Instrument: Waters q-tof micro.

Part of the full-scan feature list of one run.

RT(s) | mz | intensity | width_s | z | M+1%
34 | 246.170 | 1.4e4 | 3 | 1 | 18
34 | 104.108 | 4.0e4 | 2 | 1 | 5
34 | 153.139 | 1.4e4 | 2 | 1 | 10
35 | 123.056 | 3.5e4 | 2 | 1 | 7
36 | 114.092 | 1.7e4 | 2 | 1 | 8
38 | 171.150 | 1.3e4 | 2 | 1 | 8
42 | 384.772 | 1.5e4 | 3 | 2 | 44
47 | 304.301 | 1.5e4 | 3 | 1 | 26
51 | 691.255 | 1.2e4 | 3 | 1 | 38
51 | 670.326 | 1.4e4 | 3 | 1 | 36
54 | 149.024 | 1.9e4 | 3 | 1 | 10
55 | 398.327 | 1.5e4 | 4 | 1 | 25
56 | 489.226 | 1.4e4 | 3 | 1 | 33
62 | 242.284 | 1.3e4 | 3 | 1 | 19
63 | 326.378 | 1.5e4 | 3 | 1 | 23
67 | 400.342 | 2.6e4 | 3 | 1 | 25
67 | 284.331 | 1.4e4 | 3 | 1 | 21
69 | 426.358 | 3.5e4 | 3 | 1 | 29
71 | 496.340 | 2.7e4 | 3 | 1 | 27
73 | 522.356 | 1.3e4 | 3 | 1 | 29
73 | 637.306 | 8.6e4 | 2 | 1 | 34
73 | 682.363 | 3.9e4 | 3 | 1 | 35
73 | 654.333 | 2.8e4 | 3 | 1 | 37
73 | 675.262 | 2.2e4 | 5 | 1 | 33
73 | 695.362 | 1.4e4 | 3 | 1 | 51
73 | 659.289 | 1.4e4 | 3 | 1 | 37
82 | 270.316 | 1.3e4 | 3 | 1 | 20
85 | 563.420 | 1.2e6 | 3 | 1 | 29
85 | 585.402 | 1.1e5 | 5 | 1 | 32
85 | 1147.814 | 3.5e4 | 3 | 1 | 64
85 | 1125.834 | 1.9e4 | 2 | 1 | 55
85 | 184.074 | 1.2e5 | 2 | 1 | 6
86 | 601.376 | 3.2e4 | 6 | - | -
94 | 524.371 | 2.0e4 | 3 | 1 | 29
97 | 228.196 | 1.6e4 | 3 | 1 | 18
97 | 175.149 | 1.2e4 | 3 | 1 | 15
97 | 424.283 | 1.3e4 | 5 | - | -
103 | 228.196 | 1.4e4 | 3 | 1 | 19
108 | 538.387 | 2.1e4 | 3 | 1 | 33
132 | 429.241 | 3.6e4 | 3 | 1 | 25
132 | 803.544 | 1.1e4 | 2 | 1 | 54
133 | 149.024 | 7.6e4 | 3 | 1 | 9
133 | 391.285 | 2.8e4 | 3 | 1 | 29
133 | 413.267 | 4.7e4 | 4 | 1 | 28
135 | 401.342 | 1.8e4 | 3 | 1 | 33
147 | 955.569 | 2.4e4 | 3 | 1 | 62
162 | 321.316 | 2.1e4 | 3 | - | -
162 | 338.343 | 2.1e5 | 3 | 1 | 23
162 | 675.677 | 3.1e4 | 2 | 1 | 45
162 | 360.325 | 1.6e4 | 3 | 1 | 30
165 | 722.533 | 1.2e4 | 3 | 1 | 45
174 | 650.476 | 3.2e4 | 3 | 1 | 38
177 | 676.492 | 2.0e4 | 4 | 1 | 39
179 | 750.565 | 4.4e4 | 3 | 1 | 42
181 | 748.550 | 1.2e4 | 3 | 1 | 48
183 | 776.579 | 4.8e4 | 3 | 1 | 47
193 | 878.571 | 2.0e4 | 3 | 1 | 54
194 | 792.575 | 1.1e4 | 3 | 1 | 38
196 | 636.496 | 3.1e4 | 3 | 1 | 38
197 | 680.522 | 1.5e4 | 3 | 1 | 45
201 | 750.565 | 5.5e4 | 3 | 1 | 43
204 | 778.539 | 4.7e4 | 3 | 1 | 48
204 | 702.508 | 1.5e4 | 4 | 1 | 46
204 | 854.569 | 7.6e4 | 3 | 1 | 57
205 | 776.578 | 1.2e4 | 5 | 1 | 49
205 | 880.585 | 2.9e4 | 3 | 1 | 61
206 | 728.523 | 5.3e4 | 3 | 1 | 41
206 | 826.536 | 2.8e4 | 4 | 1 | 48
206 | 804.554 | 1.8e5 | 4 | 1 | 51
210 | 750.564 | 1.6e4 | 3 | 1 | 46
211 | 675.544 | 3.6e5 | 3 | 1 | 38
211 | 697.526 | 5.3e4 | 3 | 1 | 42
211 | 713.501 | 1.5e4 | 3 | 1 | 41
212 | 812.524 | 1.4e4 | 3 | 1 | 55
212 | 678.508 | 4.1e5 | 3 | 1 | 38
212 | 716.465 | 1.3e4 | 3 | - | -
212 | 700.490 | 4.1e4 | 3 | 1 | 37
213 | 852.555 | 1.8e4 | 6 | 1 | 53
213 | 830.570 | 1.4e5 | 5 | 1 | 54
215 | 726.505 | 3.9e4 | 4 | 1 | 43
215 | 754.538 | 1.3e5 | 3 | 1 | 45
215 | 723.541 | 4.6e4 | 3 | - | -
215 | 549.488 | 1.6e4 | 3 | - | -
215 | 859.534 | 3.4e4 | 3 | 1 | 45
215 | 762.508 | 1.8e4 | 3 | 1 | 56
215 | 876.560 | 1.5e4 | 3 | 1 | 47
215 | 704.523 | 8.5e5 | 3 | 1 | 38
215 | 599.504 | 7.4e4 | 3 | 1 | 45
215 | 701.559 | 8.6e5 | 3 | 1 | 40
215 | 724.544 | 2.0e4 | 3 | 1 | 29
215 | 184.074 | 2.0e4 | 4 | - | -
216 | 885.549 | 1.2e5 | 4 | 1 | 53
216 | 856.585 | 7.2e4 | 3 | 1 | 56
216 | 835.534 | 2.2e4 | 5 | 1 | 49
216 | 904.583 | 1.2e4 | 4 | 1 | 30
217 | 575.504 | 6.9e4 | 4 | 1 | 42
217 | 625.519 | 2.8e5 | 4 | 1 | 44
217 | 651.532 | 1.4e4 | 4 | 1 | 47
217 | 907.531 | 1.3e4 | 5 | 1 | 56
217 | 902.576 | 6.6e4 | 4 | 1 | 53
